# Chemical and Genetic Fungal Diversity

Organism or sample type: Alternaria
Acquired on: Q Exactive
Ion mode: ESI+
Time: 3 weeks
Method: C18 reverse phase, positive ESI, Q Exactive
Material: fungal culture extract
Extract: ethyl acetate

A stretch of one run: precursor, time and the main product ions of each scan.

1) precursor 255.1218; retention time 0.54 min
top (>50%):
67.0541; 71.0490; 79.0540; 81.0696; 83.0490; 85.0282; 86.0962; 93.0696; 95.0489; 97.0646; 109.0646; 121.0644; 131.0851; 132.0440; 134.0598; 135.0801; 137.0593; 145.1008; 146.0596; 147.0802; 159.0800; 173.0957; 177.0903; 191.1061; 200.1066; 219.1004; 237.1107; 255.1208

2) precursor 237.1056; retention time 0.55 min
top (>50%):
237.1067
mid (5-20%):
69.0334; 81.0696; 83.0489; 85.0282; 85.0646; 93.0696; 95.0489; 95.0852; 98.0599; 109.0645; 121.0645; 131.0852; 135.0800; 136.0614; 137.0594; 145.1008; 147.0801; 149.0958; 153.0542; 159.0798; 173.0955; 177.0905; 191.1061; 201.0905; 205.0803; 219.0654; 219.1008

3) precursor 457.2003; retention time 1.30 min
top (>50%):
205.0645
high (20-50%):
313.1222
mid (5-20%):
81.0697; 187.0540; 206.0681; 295.1112
low (<5%):
83.0853

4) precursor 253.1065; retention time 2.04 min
top (>50%):
235.0936; 253.1055
high (20-50%):
79.0541; 81.0332; 81.0697; 85.0282; 93.0698; 95.0489; 95.0852; 109.0645; 119.0853; 121.0644; 137.0595; 147.0800; 175.0748; 189.0905; 193.0853; 207.1011; 212.1278; 217.0852
mid (5-20%):
71.0490; 83.0489; 91.0539; 97.0643; 105.0696; 107.0853; 130.0647; 161.0954

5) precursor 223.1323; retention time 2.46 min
top (>50%):
71.0490; 79.0540; 81.0697; 91.0540; 93.0696; 95.0488; 95.0853; 105.0696; 109.0645; 117.0695; 119.0852; 121.0645; 131.0852; 159.1164; 166.0857; 181.0854; 182.1171; 205.1218; 223.1297
high (20-50%):
67.0542; 69.0334; 83.0489; 97.0645; 107.0852; 145.1008; 159.9687; 187.1113; 206.1163

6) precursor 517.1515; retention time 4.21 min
top (>50%):
355.0986
high (20-50%):
258.0669; 309.0935
mid (5-20%):
259.0743; 271.0745; 272.0821; 289.0851; 290.0923; 304.1084; 305.0621; 322.0647; 337.0881; 356.1016
low (<5%):
95.0489; 294.0699

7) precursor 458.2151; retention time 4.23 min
top (>50%):
93.0696; 95.0489; 121.0645; 123.0801; 187.1114; 188.1191; 205.1214; 234.0754; 236.0907; 297.1800; 440.2052; 458.2154
high (20-50%):
67.0542; 69.0334; 71.0490; 79.0541; 81.0697; 85.0646; 91.0540; 95.0854; 97.0646; 105.0697; 109.0646; 131.0853; 138.0910; 251.1749; 279.1687; 422.1949

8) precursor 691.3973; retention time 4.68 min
top (>50%):
606.3461; 691.3973
high (20-50%):
408.2092; 507.2776
mid (5-20%):
362.2040; 389.2146; 461.2723; 560.3399; 605.3620; 607.3487
low (<5%):
407.2255; 508.2802; 588.3351

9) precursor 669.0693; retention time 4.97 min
top (>50%):
155.0447; 232.0988; 369.1334
mid (5-20%):
233.1046; 243.0912; 300.1125; 310.0960; 325.1586; 326.0916; 337.1588; 341.1386; 370.1368; 387.1436; 420.1791; 541.1823; 600.2199; 601.2248
low (<5%):
95.0488; 231.0916; 254.0922; 261.1039

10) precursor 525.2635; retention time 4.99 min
top (>50%):
177.0879; 207.0984; 493.2367
high (20-50%):
283.1505; 337.1584
mid (5-20%):
253.1401; 449.2543; 494.2399; 525.2572
low (<5%):
95.0489; 301.1609

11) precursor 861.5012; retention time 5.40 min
top (>50%):
861.5021
high (20-50%):
606.3459; 691.3974; 776.4495
mid (5-20%):
560.3398; 592.3306; 645.3916; 677.3799; 692.3998; 762.4341; 777.4523
low (<5%):
362.2039; 461.2715; 507.2791; 550.3196; 587.3510; 588.3374; 607.3492; 635.3752; 646.3962; 673.3879; 678.3851; 690.4106; 730.4456; 758.4406; 763.4346; 775.4672

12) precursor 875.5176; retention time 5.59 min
top (>50%):
875.5174
high (20-50%):
606.3457; 691.3971; 776.4490
mid (5-20%):
560.3409; 607.3486; 645.3917; 692.4003; 777.4519
low (<5%):
199.0709; 232.0991; 362.2035; 461.2729; 507.2776; 587.3515; 588.3373; 673.3854; 690.4123; 730.4485; 775.4645

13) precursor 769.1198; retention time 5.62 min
top (>50%):
245.1066
mid (5-20%):
246.1099; 507.1141
low (<5%):
199.0708; 425.1595

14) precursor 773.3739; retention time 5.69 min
top (>50%):
331.1292; 387.1915
high (20-50%):
175.0149
mid (5-20%):
83.0489; 231.0773; 245.1065; 275.0671; 332.1326; 388.1954
low (<5%):
101.0594

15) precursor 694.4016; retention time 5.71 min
top (>50%):
308.2186; 409.1736
high (20-50%):
199.0709; 296.1021; 297.1053
mid (5-20%):
183.0547; 200.0742; 201.0649; 254.0915; 255.0950; 268.1073; 269.1107; 286.1178; 298.1177; 299.1210; 309.2221; 314.1125; 315.1157; 410.1771; 413.1591; 414.1624

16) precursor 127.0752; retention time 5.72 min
top (>50%):
81.0697; 85.0646; 127.0725
mid (5-20%):
67.0542; 69.0334; 79.0541; 83.0489; 109.0645
low (<5%):
82.0729; 85.0281

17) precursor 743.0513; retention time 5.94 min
top (>50%):
155.0447; 197.0552; 233.1066
high (20-50%):
232.0988; 270.0865; 366.0023; 369.1332
mid (5-20%):
234.1100; 242.0917; 250.9606; 252.0761; 411.1439; 483.0598; 661.0964
low (<5%):
296.1019; 370.1366

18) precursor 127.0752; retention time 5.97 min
top (>50%):
81.0697; 85.0646; 127.0725
mid (5-20%):
67.0542; 69.0334; 79.0541; 83.0490; 85.0282; 109.0646
low (<5%):
82.0729

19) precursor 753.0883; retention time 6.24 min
top (>50%):
197.0552; 232.0988
high (20-50%):
233.1062; 312.0967; 411.1437
mid (5-20%):
155.0446; 284.1021; 326.0912; 376.0409; 412.1470; 429.1537
low (<5%):
198.0586; 493.0980

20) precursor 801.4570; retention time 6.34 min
top (>50%):
801.4572
high (20-50%):
495.2911
mid (5-20%):
169.0466; 185.0416; 243.0468; 245.0625; 593.3638; 597.3952
low (<5%):
95.0100; 96.0180; 113.0206; 138.0283; 139.0363; 141.0518; 157.0465; 199.0569; 201.0364; 211.0571; 213.0728; 227.0519; 230.0755; 231.0825; 329.1557; 496.2950; 579.3846; 594.3676; 605.4003; 639.4037

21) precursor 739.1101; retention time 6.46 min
top (>50%):
183.0759
high (20-50%):
232.0988; 397.1644
mid (5-20%):
70.0650; 184.0795; 197.0552; 233.1059; 280.1072; 296.1017; 298.1179; 411.1438; 415.1748; 657.1556
low (<5%):
72.0806; 81.0697; 95.0852; 312.0968

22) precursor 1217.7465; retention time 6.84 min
top (>50%):
453.2688; 637.3886; 722.4408
high (20-50%):
199.1433; 227.1381; 241.1173; 255.1329; 312.1905; 326.2060; 354.2008; 368.2163; 439.2531; 552.3375; 807.4931
mid (5-20%):
86.0596; 411.2581; 425.2740; 454.2715; 467.2842; 538.3218; 623.3726; 638.3918; 708.4248; 723.4443; 808.4957; 821.5093
low (<5%):
651.4048; 736.4573

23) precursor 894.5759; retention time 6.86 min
top (>50%):
69.0698; 72.0806; 109.1009; 121.1009; 147.1164; 161.1320; 177.1269; 187.0596; 199.1459; 217.1581; 245.1065; 497.3146
high (20-50%):
69.0334; 95.0853; 97.1009; 99.0438; 115.0750; 123.1164; 133.1008; 145.0491; 149.0957; 155.1062; 189.1634; 205.0701; 227.1385; 326.2064; 496.3114; 582.3666

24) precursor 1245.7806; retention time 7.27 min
top (>50%):
255.1328; 326.2058; 368.2161; 467.2840
high (20-50%):
227.1380; 566.3520; 651.4042; 736.4565; 835.5240
mid (5-20%):
86.0596; 199.1432; 340.2213; 369.2177; 425.2738; 468.2871; 510.3264; 652.4069; 665.4195; 737.4591; 750.4712; 836.5251
low (<5%):
327.2091

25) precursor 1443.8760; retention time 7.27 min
top (>50%):
326.2058; 368.2161; 467.2840; 651.4039; 821.5085
high (20-50%):
227.1380; 255.1328; 566.3519; 736.4564
mid (5-20%):
199.1432; 312.1904; 340.2212; 425.2738; 453.2688; 468.2871; 510.3262; 552.3370; 637.3884; 652.4070; 722.4406; 737.4593; 822.5115

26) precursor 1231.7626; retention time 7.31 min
top (>50%):
227.1379; 255.1327; 312.1902; 326.2057; 368.2160; 453.2685; 467.2838; 637.3882; 722.4403; 821.5084
high (20-50%):
199.1432; 552.3371; 566.3517; 651.4040; 736.4561
mid (5-20%):
86.0596; 340.2212; 411.2580; 425.2736; 454.2711; 468.2867; 496.3109; 510.3260; 638.3909; 652.4066; 723.4437; 737.4594; 822.5114

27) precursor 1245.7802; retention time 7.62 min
top (>50%):
255.1328; 326.2058; 368.2161; 467.2840
high (20-50%):
199.1432; 227.1380; 566.3519; 651.4041; 736.4564; 835.5242
mid (5-20%):
86.0596; 312.1904; 327.2090; 340.2213; 369.2169; 425.2738; 453.2686; 468.2870; 510.3263; 637.3886; 652.4069; 737.4590; 836.5256
low (<5%):
552.3373; 567.3547

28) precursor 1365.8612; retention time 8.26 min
top (>50%):
184.1324; 253.1535; 352.2213; 370.2315; 483.3153; 568.3673; 798.4921
high (20-50%):
156.1375; 199.1432; 227.1380; 271.1640; 468.2792
mid (5-20%):
159.1121; 169.0963; 187.1069; 242.1488; 280.1643; 300.1903; 324.2265; 340.2213; 342.2369; 366.2367; 384.2473; 385.2433; 484.3182; 537.3007; 569.3709; 799.4948

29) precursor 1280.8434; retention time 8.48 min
top (>50%):
338.2057; 356.2159; 469.2994; 554.3514
high (20-50%):
170.1167; 239.1378; 257.1483; 667.4351
mid (5-20%):
159.1120; 187.1068; 199.1432; 300.1900; 310.2109; 328.2214; 339.2083; 357.2184; 470.3024; 555.3544; 668.4380; 780.5176
low (<5%):
142.1219; 385.2423

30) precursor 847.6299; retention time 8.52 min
top (>50%):
424.3197
high (20-50%):
220.1690
mid (5-20%):
81.0697; 406.3092; 425.3232
low (<5%):
314.2107

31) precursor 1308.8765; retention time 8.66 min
top (>50%):
352.2216; 370.2320; 483.3159; 582.3839
high (20-50%):
184.1326; 253.1538; 271.1644; 695.4665
mid (5-20%):
156.1376; 187.1072; 213.1590; 300.1904; 324.2268; 484.3191; 583.3871; 808.5504
low (<5%):
159.1122; 342.2372; 353.2244; 399.2589; 696.4695

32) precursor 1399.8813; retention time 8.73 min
top (>50%):
1399.8799
mid (5-20%):
1297.8082
low (<5%):
337.2723; 446.2722; 463.2876; 490.2981; 548.3401; 615.4950; 617.3589; 642.3920; 744.4594; 745.4620; 758.4739; 846.5265; 847.5266; 871.5593; 916.5812; 942.5925; 999.6164; 1027.6323; 1170.7076; 1195.7397; 1196.7391; 1279.8007; 1298.8081; 1369.8674; 1381.8683; 1382.8627

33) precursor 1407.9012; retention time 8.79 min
top (>50%):
184.1324; 253.1535; 352.2213; 370.2315; 483.3153; 568.3672; 840.5380
high (20-50%):
199.1432; 227.1379; 271.1641; 366.2367; 384.2473; 468.2792
mid (5-20%):
156.1375; 159.1120; 187.1069; 201.1224; 280.1641; 300.1901; 324.2264; 338.2420; 340.2213; 355.2590; 385.2438; 484.3180; 537.3005; 569.3702; 841.5411

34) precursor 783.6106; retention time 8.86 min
top (>50%):
184.0728
high (20-50%):
723.5866
mid (5-20%):
86.0962; 236.1486; 311.2932; 724.5906; 783.6082
low (<5%):
72.0807; 124.9995; 185.0766

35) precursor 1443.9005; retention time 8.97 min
top (>50%):
1443.8984
mid (5-20%):
1341.8353
low (<5%):
378.2343; 462.2664; 491.3183; 518.3295; 576.3701; 633.3541; 658.3864; 760.4528; 761.4555; 802.5000; 803.5027; 862.5203; 915.5846; 960.6046; 986.6213; 1043.6427; 1071.6614; 1173.7421; 1214.7332; 1239.7656; 1240.7635; 1323.8246; 1342.8372; 1413.8911; 1425.8903; 1426.8838

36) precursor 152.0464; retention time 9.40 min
top (>50%):
111.0199
high (20-50%):
88.0040; 97.0093; 112.0175
mid (5-20%):
89.0016; 98.0070; 100.0138; 115.9637; 133.9742; 138.9796
low (<5%):
78.9985

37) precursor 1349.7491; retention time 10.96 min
top (>50%):
1349.7467
high (20-50%):
412.1559; 484.2130; 502.2230
mid (5-20%):
398.1397; 412.2808; 430.1674; 440.1872; 451.1137; 470.1974; 485.2175; 488.2080; 501.2169; 511.2227; 525.2390; 683.2928; 697.3104; 755.3704; 769.3810; 809.4146; 827.4263; 841.4387; 855.4575; 869.4742; 898.4753; 912.4889; 921.4662
low (<5%):
465.1316

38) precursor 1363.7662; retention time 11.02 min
top (>50%):
1363.7638
high (20-50%):
412.1556; 484.2128; 502.2235; 769.3829; 841.4400; 912.4910; 935.4808
mid (5-20%):
236.0887; 380.2183; 410.1398; 430.1661; 440.1857; 453.1833; 465.1302; 483.2058; 485.2191; 501.2171; 525.2397; 607.2440; 679.3000; 697.3101; 797.4142; 823.4316; 842.4445; 869.4709
low (<5%):
412.2798; 913.4928

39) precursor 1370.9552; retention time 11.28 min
top (>50%):
495.2642; 551.3267; 607.3888; 663.4507
high (20-50%):
439.2015; 496.2675; 552.3304; 608.3923; 664.4542
mid (5-20%):
383.1390; 440.2048; 665.4578; 708.5073

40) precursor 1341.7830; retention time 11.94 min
top (>50%):
912.4905
high (20-50%):
412.1556; 484.2128; 502.2232; 525.2393; 841.4399
mid (5-20%):
410.1389; 430.1661; 440.1867; 453.1827; 465.1300; 483.2060; 485.2186; 501.2161; 607.2430; 609.2966; 697.3105; 769.3835; 797.4148; 823.4317; 842.4434; 869.4724; 894.4795; 913.4933
low (<5%):
413.1595; 428.1499; 596.2520; 679.2997

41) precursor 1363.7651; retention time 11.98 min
top (>50%):
1363.7643
high (20-50%):
412.1555; 484.2126; 502.2232; 841.4397; 912.4904
mid (5-20%):
236.0886; 380.2184; 410.1389; 412.2809; 430.1659; 440.1866; 453.1820; 465.1303; 483.2061; 485.2193; 501.2160; 525.2394; 607.2426; 609.2969; 679.3008; 697.3107; 769.3828; 797.4142; 823.4305; 842.4431; 869.4717; 935.4804

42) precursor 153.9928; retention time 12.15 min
top (>50%):
112.0175
high (20-50%):
89.0016; 113.0162
mid (5-20%):
90.0004; 98.0070; 101.0107; 117.9590; 135.9697; 140.9750
low (<5%):
79.9962; 99.0056; 114.0160

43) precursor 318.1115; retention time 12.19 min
top (>50%):
272.0797
high (20-50%):
290.0903; 295.0955
mid (5-20%):
254.0689; 273.0829; 277.0856; 313.1060; 318.1125
low (<5%):
236.0576

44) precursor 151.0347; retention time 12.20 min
top (>50%):
111.0198
high (20-50%):
88.0039
mid (5-20%):
97.0093; 110.0197; 115.9637; 133.9742; 138.9796
low (<5%):
78.9985; 87.0038

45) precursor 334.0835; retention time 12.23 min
top (>50%):
270.0416; 288.0521; 293.0575
high (20-50%):
311.0680; 334.0838
mid (5-20%):
158.9735; 176.9841; 252.0304; 271.0447; 287.0555; 289.0552; 294.0619

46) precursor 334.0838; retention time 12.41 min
top (>50%):
270.0415; 288.0520; 293.0574
high (20-50%):
311.0679; 334.0838
mid (5-20%):
158.9735; 176.9841; 252.0302; 271.0447; 289.0558; 294.0629
